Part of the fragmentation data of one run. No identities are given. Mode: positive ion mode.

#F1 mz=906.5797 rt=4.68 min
Very strong [50-100%]: 464.2808. Strong [20-50%]: 465.2847. Medium [5-20%]: 354.2805 466.2809 482.2924. Weak [0-5%]: 201.1638 208.0601 339.2433 339.2697 372.2877 408.3093 483.2952 500.2998.

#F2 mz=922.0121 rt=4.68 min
Very strong [50-100%]: 922.0141. Medium [5-20%]: 464.2819 465.2853. Weak [0-5%]: 227.1416 318.0512 337.2515 412.2736 422.0763 462.2545 482.2757 498.2981 522.2953 677.9841 789.9957.

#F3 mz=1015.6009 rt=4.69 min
Very strong [50-100%]: 462.2649 464.2797. Strong [20-50%]: 465.2845 480.2758. Medium [5-20%]: 337.2482 463.2697 466.2821 481.2785 482.2928 486.2613 498.2897 504.2762 522.2838 523.2874.

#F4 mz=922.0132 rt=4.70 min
Very strong [50-100%]: 922.0151. Medium [5-20%]: 464.2820. Weak [0-5%]: 304.0608 304.1046 318.0702 332.0985 337.2515 338.2678 412.2789 462.2679 465.2727 482.2867 743.4165 789.9795.

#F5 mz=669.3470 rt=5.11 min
Very strong [50-100%]: 669.3444. Weak [0-5%]: 184.0731 221.0696 232.1754 275.1572 277.1382 327.0707 357.2149 414.3083 472.3023 491.2556 611.3505 612.3359 622.0270.

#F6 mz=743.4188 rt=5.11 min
Very strong [50-100%]: 743.4191. Strong [20-50%]: 414.3016. Medium [5-20%]: 184.0727 215.1798 337.2143 339.2723 351.2074 352.2148 421.2283 432.2311 462.2699 472.2931 538.2473 741.4016.

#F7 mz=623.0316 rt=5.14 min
Very strong [50-100%]: 540.0068 623.0316. Strong [20-50%]: 393.9693 455.9880 475.9930 477.9861 558.0194. Medium [5-20%]: 287.9476 331.9538 351.9594 413.9716 415.9709 457.9846 541.0051.

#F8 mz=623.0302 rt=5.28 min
Very strong [50-100%]: 540.0062 623.0312. Strong [20-50%]: 393.9669 475.9947 477.9898 558.0168. Medium [5-20%]: 331.9523 351.9613 413.9746 415.9709 455.9836 457.9843 478.9908 541.0043.

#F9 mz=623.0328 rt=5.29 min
Very strong [50-100%]: 540.0071 623.0319. Strong [20-50%]: 393.9710 475.9921 477.9860 558.0161. Medium [5-20%]: 289.9409 331.9502 351.9613 413.9764 415.9706 455.9853 457.9706 541.0074.

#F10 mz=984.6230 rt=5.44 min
Very strong [50-100%]: 468.3049. Strong [20-50%]: 184.0724 469.3078. Medium [5-20%]: 104.1074 463.2840 481.2935 518.3256. Weak [0-5%]: 185.0766 401.3443 413.2985 431.3142 450.2936 464.2990 482.2959.

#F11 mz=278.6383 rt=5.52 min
Very strong [50-100%]: 184.0732. Strong [20-50%]: 104.1065 216.9776. Medium [5-20%]: 112.9916 124.9995 131.0008 149.0109 167.0213 181.0261 190.9608 198.9687 228.9743 240.1009 244.0265.

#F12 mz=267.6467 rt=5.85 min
Very strong [50-100%]: 184.0706 190.9652 228.9769. Strong [20-50%]: 104.1033 136.9283 172.9527 216.9757 240.1019. Medium [5-20%]: 131.0025 149.0159 154.9396 181.0314 184.0209 246.9885.

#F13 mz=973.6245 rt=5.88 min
Very strong [50-100%]: 459.2458 518.3182. Strong [20-50%]: 104.1063 184.0726 496.3385 519.3258 520.3344. Medium [5-20%]: 460.2490 482.3260 497.3351 521.3380. Weak [0-5%]: 105.1113 518.2102 520.2271.

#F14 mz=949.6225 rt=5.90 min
Very strong [50-100%]: 496.3370. Strong [20-50%]: 184.0729 497.3395. Medium [5-20%]: 104.1061 478.3295. Weak [0-5%]: 185.0771 498.3411.

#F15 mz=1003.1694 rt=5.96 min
Very strong [50-100%]: 184.0726 496.3405 522.3535. Strong [20-50%]: 497.3428 510.3536 518.3229 523.3594. Medium [5-20%]: 367.3348 385.3420 498.3447 508.3393 511.3541 519.3167 520.3324.

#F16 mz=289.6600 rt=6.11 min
Very strong [50-100%]: 184.0738 256.0012 274.0129. Strong [20-50%]: 104.1061 181.0272 240.0955 252.9549 270.9601. Medium [5-20%]: 214.9398 228.9710 232.9420 237.9918 244.0252 257.0076.

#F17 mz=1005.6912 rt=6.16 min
Very strong [50-100%]: 184.0719 496.3383 510.3533. Strong [20-50%]: 104.1073 497.3390 511.3542. Medium [5-20%]: 478.3292 492.3477 522.3546 1005.6898. Weak [0-5%]: 494.3246 498.3446 512.3540 532.3361.

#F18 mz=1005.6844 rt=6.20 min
Very strong [50-100%]: 184.0739 496.3362 510.3538. Strong [20-50%]: 104.1040 497.3377 511.3581 544.3376. Medium [5-20%]: 459.2417 465.3031 478.3212 518.3179 522.3512 523.3533 570.3445.

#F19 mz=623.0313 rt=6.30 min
Very strong [50-100%]: 184.0730 540.0063 623.0355. Strong [20-50%]: 475.9953 477.9872 558.0180. Medium [5-20%]: 289.9482 331.9495 351.9571 393.9734 413.9674 415.9678 455.9870 541.0135.

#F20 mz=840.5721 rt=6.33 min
Very strong [50-100%]: 487.2761 546.3518. Strong [20-50%]: 146.9814 547.3547. Medium [5-20%]: 184.0724 341.3018 342.3062 485.2631 488.2818 548.3582. Weak [0-5%]: 104.1066 164.9932 489.2800 544.3251.

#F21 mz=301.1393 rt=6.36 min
Very strong [50-100%]: 190.9606 301.1406. Strong [20-50%]: 136.9346 172.9528 184.0728 228.9761 246.9818. Medium [5-20%]: 154.9435 165.0429 192.9599 210.9698 240.0968 245.0786 271.0760.

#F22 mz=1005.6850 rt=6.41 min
Very strong [50-100%]: 524.3677. Strong [20-50%]: 184.0724 525.3699. Medium [5-20%]: 104.1062 506.3569 526.3761.

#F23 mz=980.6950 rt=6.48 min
Very strong [50-100%]: 546.3537. Strong [20-50%]: 104.1063 487.2796 547.3545. Medium [5-20%]: 184.0752 488.2792 496.3412 524.3657 544.3419. Weak [0-5%]: 487.1705 497.3548 518.3211 546.2190 548.3611.

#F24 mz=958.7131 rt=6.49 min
Very strong [50-100%]: 184.0753 524.3699. Strong [20-50%]: 104.1068 525.3727 546.3506. Medium [5-20%]: 487.2728 488.2695 496.3361 518.3233 522.3320 522.3579 546.2571 546.2893 547.3514.

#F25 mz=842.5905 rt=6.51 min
Very strong [50-100%]: 487.2790 546.3523. Strong [20-50%]: 104.1060 184.0731 488.2842 547.3591. Medium [5-20%]: 146.9827 485.2574 489.2821 544.3424 548.3569. Weak [0-5%]: 105.1108 546.2364 659.4436.

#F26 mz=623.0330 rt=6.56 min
Very strong [50-100%]: 540.0042 623.0323. Strong [20-50%]: 184.0738 393.9691 455.9887 475.9921 477.9861 558.0168. Medium [5-20%]: 331.9525 351.9563 413.9768 415.9727 457.9862 541.0087.

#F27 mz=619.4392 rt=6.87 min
Very strong [50-100%]: 540.0059 619.4379. Strong [20-50%]: 184.0730 393.9727 475.9934 477.9871 558.0228. Medium [5-20%]: 165.0916 289.9424 331.9482 413.9781 415.9742 455.9846 541.0085.

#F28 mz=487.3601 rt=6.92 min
Very strong [50-100%]: 487.3581. Strong [20-50%]: 184.0724. Medium [5-20%]: 138.0544 144.0709 485.2890. Weak [0-5%]: 104.1043 125.0016 152.0764 184.0165 191.1808 213.1638 257.1637 295.0891 302.2049.

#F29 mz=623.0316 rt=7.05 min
Very strong [50-100%]: 540.0035 623.0340. Strong [20-50%]: 475.9940 477.9846 558.0164. Medium [5-20%]: 184.0715 331.9563 351.9604 393.9691 413.9728 415.9685 455.9828 457.9888 541.0072.

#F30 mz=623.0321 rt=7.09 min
Very strong [50-100%]: 540.0044 623.0309. Strong [20-50%]: 393.9695 475.9946 477.9850 558.0166. Medium [5-20%]: 184.0708 331.9553 351.9558 413.9744 415.9719 455.9864 457.9832 541.0146.

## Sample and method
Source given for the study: animalia
MS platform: maXis
Preparation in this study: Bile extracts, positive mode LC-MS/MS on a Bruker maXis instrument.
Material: bile
Method: positive mode LC-MS/MS, maXis
Project: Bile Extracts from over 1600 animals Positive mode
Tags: Bile Acids, Animals, Bile Salts
